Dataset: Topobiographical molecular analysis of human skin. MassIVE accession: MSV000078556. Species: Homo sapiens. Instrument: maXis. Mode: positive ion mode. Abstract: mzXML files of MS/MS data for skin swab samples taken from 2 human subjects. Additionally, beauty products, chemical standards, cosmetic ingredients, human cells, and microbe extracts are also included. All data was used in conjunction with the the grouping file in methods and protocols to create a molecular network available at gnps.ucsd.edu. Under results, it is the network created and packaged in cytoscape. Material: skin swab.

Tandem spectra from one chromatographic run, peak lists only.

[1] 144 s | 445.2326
strong (>30%): 265.1443
medium (5-30%): 129.0710 130.0722 132.0821 147.0766 149.0943 154.0828 189.0895 199.1087 214.1559 217.1221 247.1327 248.1338 251.0875 266.1482 284.1655 299.1617 432.9501

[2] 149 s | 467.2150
strong (>30%): 110.1022 151.0427 184.0993 198.9909 253.0951 283.1465 283.1743 285.1920 313.1170 318.0741 340.1205 402.1727 414.2310

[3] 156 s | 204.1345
strong (>30%): 158.1169
medium (5-30%): 109.0616 120.0055 121.1057 132.1037 143.1068 151.9922 159.0829 159.1220 160.0727 165.1277 187.1139 202.1807
weak (<5%): 107.0507 161.1309 181.0610

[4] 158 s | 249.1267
strong (>30%): 115.0526 116.0601 128.0638 145.0640 159.0881 170.0822 171.0403 171.1183 181.0582 183.0702 187.0758 189.0896 205.0844 207.1126 213.1479 221.1185 223.1690 231.0999

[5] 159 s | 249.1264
strong (>30%): 93.0704 97.0615 115.0570 125.0957 129.0702 142.0757 161.0559 161.0956 171.9803 173.0614 184.9824 186.0548 188.0821 189.0908 204.0755 215.0703 231.1017 238.0547

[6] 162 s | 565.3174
strong (>30%): 110.0667 122.9761 149.0627 175.0707 265.1436 267.1585 309.1662 322.1273 323.1465 337.1039 342.1107 366.1366 392.2077 423.0991 477.6934 555.7642 558.5800 563.1387

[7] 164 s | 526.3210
strong (>30%): 129.0697 151.0406 207.1042 219.1034 283.1535 343.1136 381.1093 474.9772
medium (5-30%): 105.0668 137.0567 181.0480 193.0565 242.1336 313.0874 319.1583 389.1309 401.2802 524.1768

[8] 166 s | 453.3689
strong (>30%): 114.0903 171.0664 181.0501 184.1019 190.0653 209.1650 210.1711 218.0634 227.0914 277.1569 312.1150 322.2507 376.1302 395.1108 435.0871 435.3240 435.3940 436.3463

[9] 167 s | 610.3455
strong (>30%): 135.0437 180.0992 181.0517 237.9566 265.1047 267.1570 268.1584 279.1497 291.1147 293.1332 295.1506 362.0671 365.1305 366.1429 367.6763 424.2408 439.2191 594.6727

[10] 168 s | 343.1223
strong (>30%): 163.0764 181.0497
medium (5-30%): 105.0333 140.0463 153.0542 155.0693 173.0772 182.0534 199.0601 325.0944
weak (<5%): 171.0639 195.1005 200.0609 201.0914 245.1512 251.0592 281.0672 341.2682

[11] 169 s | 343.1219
strong (>30%): 163.0757 181.0495
medium (5-30%): 105.0348 145.0488 155.0716 164.0798 171.0613 182.0533 199.0588 200.0620 325.0933 326.0979 341.1877
weak (<5%): 130.0632 140.0506 253.0478 255.0537 258.0631

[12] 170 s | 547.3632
strong (>30%): 133.0860 177.1117 221.1387
medium (5-30%): 135.1062 178.1163 222.1431 265.1634 281.1272 290.0981 309.1902 311.1991 353.2194 365.1389 416.0985 441.2734 503.3041 525.9671 545.2065

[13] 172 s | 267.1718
strong (>30%): 249.1103
medium (5-30%): 105.0728 109.1010 127.1120 142.0791 143.1131 145.0621 176.8666 188.0451 189.0935 205.0776 221.1067 229.0494 235.1403 237.1261 249.1424 250.1135 265.1361

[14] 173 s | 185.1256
strong (>30%): 99.0439 124.9448 124.9893 125.0604 126.9685 127.0941 139.1098 161.9470 167.0493 167.1032 183.0662

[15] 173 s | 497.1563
strong (>30%): 181.0502 337.1045
medium (5-30%): 109.0665 110.0354 127.0470 138.0359 153.0524 163.0012 171.0655 182.0490 185.1149 211.0972 325.0923 338.1055 338.1761 343.1020 372.2228 442.1530

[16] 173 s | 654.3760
strong (>30%): 110.0667 122.0637 139.0491 167.1187 173.9911 195.1281 287.1391 307.1577 315.1888 327.1565 337.1047 338.1140 345.1658 347.1521 351.2165 365.1377 389.1776 652.8210

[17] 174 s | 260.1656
strong (>30%): 160.0593 182.1050 209.1506 227.1675 235.0618
medium (5-30%): 99.0400 118.9428 127.1120 127.9922 143.0822 146.9776 147.0331 161.0542 172.0610 192.0053 197.1177 205.9926 207.1377

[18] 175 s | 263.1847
strong (>30%): 182.1058
medium (5-30%): 184.1020 219.0885 227.1642 232.0422 235.0619
weak (<5%): 129.0719 131.0832 145.0172 154.0680 162.9886 167.0648 169.1088 187.0269 190.0188 209.1476 251.0728 261.1566

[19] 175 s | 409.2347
strong (>30%): 247.0862 265.0973
medium (5-30%): 115.0272 129.0245 131.0378 166.0897 167.0596 172.0873 182.1085 185.1108 201.0755 223.1157 237.1057 248.0922 264.0796 335.1522 338.1141 363.2057

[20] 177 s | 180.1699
strong (>30%): 107.0700 163.1330
medium (5-30%): 89.0587 101.0957 126.0428 128.0561 147.0453 154.0744 161.0589 164.1352
weak (<5%): 105.0687 107.0480 131.0409 141.0679 148.0483 151.0475 157.0570 163.0286

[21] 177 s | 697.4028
strong (>30%): 125.0960 143.1131 149.0991 164.1022 178.1168 199.1057 207.1040 278.1647 321.1656 381.1129 463.2001 498.9427 534.1601 604.7703 619.7695 627.7787 677.3799 694.4136

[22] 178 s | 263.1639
strong (>30%): 125.0949 171.1017 227.1278 245.1386
medium (5-30%): 97.1002 126.0968 136.0807 153.0948 189.1110 190.1157 191.1454 209.1539 214.0917 227.1632 228.1335 229.1309 235.0601 246.1441

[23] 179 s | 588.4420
strong (>30%): 133.0641 172.0794 185.1068 189.0209 204.9865 229.0945 247.0891 291.1248 299.9208 303.1014 338.1103 427.1238 440.7495 475.3279 561.5344 570.3969 577.7958 584.3087

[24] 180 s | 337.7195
strong (>30%): 329.1850
medium (5-30%): 109.0512 149.0093 181.0716 185.1139 188.1024 233.0658 265.1111 296.1910 307.1682 318.1937 318.6965 319.2086 327.0798 330.1914 334.2028 335.1978 336.1355

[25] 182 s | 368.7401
strong (>30%): 218.1284 236.1396 360.2045
medium (5-30%): 111.0429 133.0871 151.1135 173.1346 177.1111 219.1354 237.1495 252.1344 285.1661 344.1250 349.1822 360.7087 366.1386 367.1711 367.2087

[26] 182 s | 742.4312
strong (>30%): 115.0485 115.0848 119.0882 121.1013 177.1153 218.0898 222.1071 298.0450 326.1037 338.1140 383.0171 422.1302 511.1401 542.7410 601.7964 721.4119 738.4499 740.3715

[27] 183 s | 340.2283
strong (>30%): 133.0848 155.0999 163.0766 177.1107 199.1243 221.1371
medium (5-30%): 102.0657 105.0334 134.0892 181.0489 195.1231 243.1514 265.1628 287.1781 297.1328 338.1057 338.1599 338.1939

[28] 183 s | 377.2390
strong (>30%): 171.1018 189.1125 248.1401
medium (5-30%): 98.1044 105.0708 123.0454 125.0957 132.0775 133.0848 150.0683 164.0768 172.1035 179.0676 179.1080 181.0583 190.1129 274.0980 343.1507

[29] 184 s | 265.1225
strong (>30%): 103.0387 109.1010 115.0451 148.0426 157.0635 157.0859 160.0375 173.0606 190.0588 191.0764 205.0897 207.0961 209.1159 227.0551 246.0753 247.1368 249.1482 263.1269

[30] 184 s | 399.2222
strong (>30%): 211.0941
medium (5-30%): 212.0968 383.1622
weak (<5%): 116.9801 123.0446 137.0589 155.0492 167.0725 185.1215 211.1370 213.0691 251.1315 259.0571 337.1606 352.1227 384.1659 397.1246 397.2141

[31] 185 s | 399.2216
strong (>30%): 211.0937
medium (5-30%): 122.0638 123.0467 133.0826 147.0428 166.0897 179.0681 185.1069 188.1024 212.0984 259.0625 263.1509 306.1899 382.7293 383.1595 396.2103 397.1875 397.2154

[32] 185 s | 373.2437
strong (>30%): 193.1581 211.1691
medium (5-30%): 95.0836 107.0850 109.1034 123.0802 125.0138 133.1000 135.1170 137.0977 150.1302 175.1478 185.1140 186.1172 191.1355 193.1890 194.1649 212.1711

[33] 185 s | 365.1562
strong (>30%): 99.0281 137.0589 151.0329 172.0925 177.1120 198.1056 200.0383 217.1601 223.1246 227.1218 237.0558 243.0966 261.0513 286.2808 334.0865 337.6646 344.2025 350.2039

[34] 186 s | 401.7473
strong (>30%): 393.2112 393.7114
medium (5-30%): 133.0867 167.0699 230.1153 241.1383 259.1083 274.1396 305.1533 349.1867 371.1996 382.2214 382.7236 390.7350 391.2337 391.7343 394.2151 399.2443

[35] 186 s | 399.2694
strong (>30%): 382.2241 390.7330 391.2323 393.2121
medium (5-30%): 133.0866 185.1110 217.0810 247.0962 252.1243 261.1295 274.1429 349.6833 351.1943 375.2030 382.7207 390.7954 391.7278 393.7158

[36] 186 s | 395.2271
strong (>30%): 96.0437 125.0916 131.0661 133.0840 144.0733 153.0841 158.1092 167.1650 195.1199 196.1237 201.0462 218.1134 230.1159 233.1113 245.0752 285.1617 313.1310 393.1983

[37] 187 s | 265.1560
strong (>30%): 99.0411 123.1152 147.1210 155.1062 159.0882 175.0076 176.0507 186.0495 205.0862 209.1165 229.1398 231.1367 235.0612 237.1876 246.1502 249.1148 249.1481 263.1292

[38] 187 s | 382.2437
strong (>30%): 362.2210 373.2136 373.7159
medium (5-30%): 133.0859 185.1100 188.1035 210.1117 219.1247 254.1390 283.1744 363.2290 370.7339 371.2352 371.7383 372.2346 374.2191 379.2369 380.2432

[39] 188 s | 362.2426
strong (>30%): 105.0341 133.0865 155.0989 163.0746 177.1121 199.1255 221.1401
medium (5-30%): 102.0668 124.0795 151.0989 164.0797 195.1200 243.1551 250.0886 265.1629 309.1913 326.2219 343.1531

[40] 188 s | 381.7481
strong (>30%): 373.2127 373.7143
medium (5-30%): 144.0757 166.0941 188.1004 199.0975 210.1121 221.1394 222.1398 232.1328 233.0719 254.1452 276.1511 362.2202 362.7282 370.7371 371.2383 374.2142

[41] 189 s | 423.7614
strong (>30%): 412.7452 415.2237 415.7272
medium (5-30%): 133.0856 274.1414 296.1571 318.1686 349.1772 360.2121 393.2043 404.2289 404.7366 405.2310 413.2458 416.2260 416.7286 421.2581 421.7565

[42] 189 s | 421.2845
strong (>30%): 404.2321 412.7430 415.2231 415.7240
medium (5-30%): 99.0434 230.1189 250.0866 261.1316 274.1450 318.1680 329.1887 364.1546 393.2105 404.7369 405.2363 413.2478 413.7476 416.2237

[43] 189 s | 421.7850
strong (>30%): 404.2345 412.7453 413.2469 415.2256 415.7263
medium (5-30%): 89.0580 99.0413 133.0831 155.0680 205.0904 321.1218 331.1696 347.1675 360.2007 375.1971 403.1581 404.7364 416.2244

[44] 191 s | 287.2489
strong (>30%): 184.1690
medium (5-30%): 185.1718 253.0856 285.2811
weak (<5%): 107.0519 111.1163 113.0716 160.1484 166.0794 168.9626 171.1470 184.2261 204.1023 207.1413 215.1958 224.0670 269.1320 285.1161

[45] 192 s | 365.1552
strong (>30%): 103.0528 109.0989 134.9629 136.0738 137.0636 167.8314 181.0529 181.1974 236.1292 248.1423 249.1471 258.0789 283.0940 301.1525 313.0994 323.9962 352.8916 363.1404

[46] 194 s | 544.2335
strong (>30%): 181.0493 343.1025
medium (5-30%): 125.0593 133.0865 138.0297 153.0550 171.0647 182.0537 185.0810 186.0833 199.0604 221.1452 233.0757 267.1513 325.0960 337.1054 344.1100 345.1049

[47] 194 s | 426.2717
strong (>30%): 414.7614 417.2408 417.7438
medium (5-30%): 137.0566 177.1126 199.1255 200.1030 210.1135 221.1432 243.1524 276.1545 298.1652 384.2244 415.2355 415.2665 418.2383 424.2635 424.7200

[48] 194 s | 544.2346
strong (>30%): 181.0493 337.1045 343.1013
medium (5-30%): 117.0898 125.0594 140.0450 153.0551 154.0586 155.0704 177.1115 182.0516 185.0807 199.0597 200.0663 207.1030 301.0914 325.0933 498.9963

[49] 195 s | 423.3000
strong (>30%): 149.0584 211.0948 406.2515 414.7594 417.2394
medium (5-30%): 105.0309 150.0645 210.1164 211.0696 212.1040 213.0997 232.1275 295.6884 298.1721 358.2338 365.1549 415.2205 415.2621

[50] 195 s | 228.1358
strong (>30%): 105.0333 149.0601
medium (5-30%): 150.0626 211.0964
weak (<5%): 105.0687 106.0360 107.9990 123.0413 123.1160 135.0761 139.0726 145.9290 151.0635 152.0412 181.0404 197.0101 204.9666 225.0665

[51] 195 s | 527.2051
strong (>30%): 181.0495
medium (5-30%): 106.0369 125.0605 140.0413 153.0549 169.0493 171.0637 180.1338 182.0516 185.0808 199.0618 233.0764 325.0926 343.1028 343.1595 369.1721 453.1402 493.2305

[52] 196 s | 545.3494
strong (>30%): 337.1049
medium (5-30%): 97.0184 167.0724 181.0495 185.0787 186.0873 199.1435 226.0902 233.0769 333.1298 338.1040 343.0962 360.2045 367.0284 442.1323 527.1829 543.3063 543.8088

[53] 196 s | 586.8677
strong (>30%): 133.0836 567.3307 575.8431 576.3423 578.3190 578.8196 584.3537 584.8589
medium (5-30%): 111.0443 163.0723 229.0765 287.1492 349.1809 437.2322 564.2939 576.8378 579.3256 585.3548

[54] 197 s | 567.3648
strong (>30%): 111.0459 133.0852 134.0889 179.0733 189.0908 228.1326 242.0592 250.1557 285.1280 326.1899 492.2904 523.3074 545.3193 555.4594 556.3062 560.8091 564.8151 565.3232

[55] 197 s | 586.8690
strong (>30%): 575.8432 576.3416 578.3233 579.3221 584.3596 584.8578 585.3652
medium (5-30%): 181.0512 207.0612 375.2054 393.2127 437.2346 481.2599 567.3327 567.8295 568.3202 576.8420 578.8209

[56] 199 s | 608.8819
strong (>30%): 589.3396 597.8541 598.3617 598.8619 600.3374 600.8348 606.3704 606.8683 607.3771
medium (5-30%): 177.1114 217.1016 261.1296 283.1739 305.1532 349.1792 437.2334 589.8433 601.3307

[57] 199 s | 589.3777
strong (>30%): 133.0858 155.0741 195.1220 199.0937 251.1631 327.2037 331.1806 469.1673 470.8784 545.8150 570.5646 578.3209 578.8117 586.7050 586.7579 586.8410 587.3352 587.8546

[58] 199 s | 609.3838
strong (>30%): 133.0846 437.2350 597.8560 598.3568 600.3379 600.8345 606.3679 606.8755 607.3712
medium (5-30%): 217.1061 305.1568 393.2034 438.2356 521.2495 556.3081 598.8680 601.3444 607.8681

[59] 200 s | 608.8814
strong (>30%): 133.0837 597.8563 598.3555 600.3348 600.8396 601.3307 606.3701 606.8731 607.3732
medium (5-30%): 327.1996 367.2115 375.1975 393.2176 481.2613 586.3631 589.3413 589.8419 598.8553

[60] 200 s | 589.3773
strong (>30%): 160.1029 177.1211 197.1107 231.1214 251.1653 257.1376 289.1710 314.0148 338.6994 366.1302 371.1767 391.2201 431.1331 463.2547 468.2505 470.2790 558.3217 586.8279

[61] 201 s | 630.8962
strong (>30%): 619.8668 620.3724 622.3475 622.8498 628.3862 628.8840 629.3806
medium (5-30%): 133.0858 149.0603 177.1140 349.1873 394.2277 419.2189 437.2384 611.3571 620.8703 621.3830 623.3580

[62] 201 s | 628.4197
strong (>30%): 619.8690 620.3720 621.3687 622.3481 622.8473
medium (5-30%): 131.0673 133.0875 153.0825 201.1133 327.2070 344.1067 393.2107 437.2379 462.7299 481.2584 611.3690 622.2421 623.8649

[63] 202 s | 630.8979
strong (>30%): 133.0859 619.8700 620.3731 622.3470 622.8502 628.3828 628.8830
medium (5-30%): 111.0451 239.1468 305.1599 393.2107 437.2373 481.2675 525.2870 620.8706 623.3514 624.3466 629.3854

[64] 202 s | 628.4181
strong (>30%): 133.0880 305.1586 349.1779 393.2134 437.2371 481.2645 525.2989 611.3517 619.8627 620.3655 622.3482 622.8488
medium (5-30%): 261.1321 262.1350 394.2148 620.8647 622.4077 626.3124

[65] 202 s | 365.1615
strong (>30%): 109.0803 123.0410 124.0265 164.0870 181.0530 191.0726 193.1255 201.0575 210.9501 223.1662 243.0988 251.1252 277.8168 291.2001 297.2288 310.2283 314.9667 363.1776

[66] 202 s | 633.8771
strong (>30%): 622.8527 630.8580 631.3633 631.8676
medium (5-30%): 133.0840 135.0900 177.1087 351.1943 366.1340 393.2130 437.2366 481.2531 569.7195 573.2936 622.3514 623.3482 630.3317 632.2825

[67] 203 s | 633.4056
strong (>30%): 131.0685 133.0877 261.1372 630.8613 631.3568
medium (5-30%): 111.0450 155.0666 243.1307 297.1808 343.1374 366.1352 393.2003 395.2177 472.1087 546.0626 622.3474 623.3519 630.3286

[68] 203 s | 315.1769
strong (>30%): 149.0609 279.1367
medium (5-30%): 103.0488 107.0464 129.0685 131.0480 153.0726 174.1040 177.0968 195.0811 199.0714 211.0756 212.0826 225.0911 237.0928 257.0865 280.1427 297.1528

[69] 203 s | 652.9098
strong (>30%): 133.0862 641.8871 644.3595 650.3951 650.8985
medium (5-30%): 113.0595 261.1284 305.1599 337.1060 337.1441 393.2074 481.2507 611.3474 633.3669 642.3856 644.8610 645.3561 651.4020

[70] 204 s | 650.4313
strong (>30%): 133.0838 305.1505 393.2124 481.2560 641.8831 642.3804 642.8856 644.3610 644.8662
medium (5-30%): 112.0466 177.1111 217.1038 337.1042 359.0320 437.2300 486.7525 521.2720 525.2869

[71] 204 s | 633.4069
strong (>30%): 133.0854 283.1729 345.1290 365.1359 371.2216 420.2331 611.3669 630.8533 631.3653 631.8586
medium (5-30%): 131.0900 195.1251 304.1235 344.0735 415.2527 438.6610 591.3401 624.8652

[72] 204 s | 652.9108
strong (>30%): 641.8847 650.3958 650.8956
medium (5-30%): 113.0548 122.0660 131.0665 133.0873 177.1127 261.1284 305.1529 337.1026 338.1098 437.2376 569.3179 642.3825 644.3596 644.8628 651.3979

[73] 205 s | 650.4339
strong (>30%): 133.0861 173.0771 337.1005 349.1933 393.2087 481.2660 550.2845 641.8832 642.3879 644.3596
medium (5-30%): 175.1102 184.0723 287.0920 293.2490 351.2204 367.2136 525.2925 635.3034

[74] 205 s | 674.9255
strong (>30%): 133.0846 663.8948 664.3968 666.3741 672.4109 672.9117 673.4116
medium (5-30%): 177.1136 195.1254 349.1860 365.1360 371.2267 393.2085 419.2289 664.8951 666.8689 667.3783 667.8746
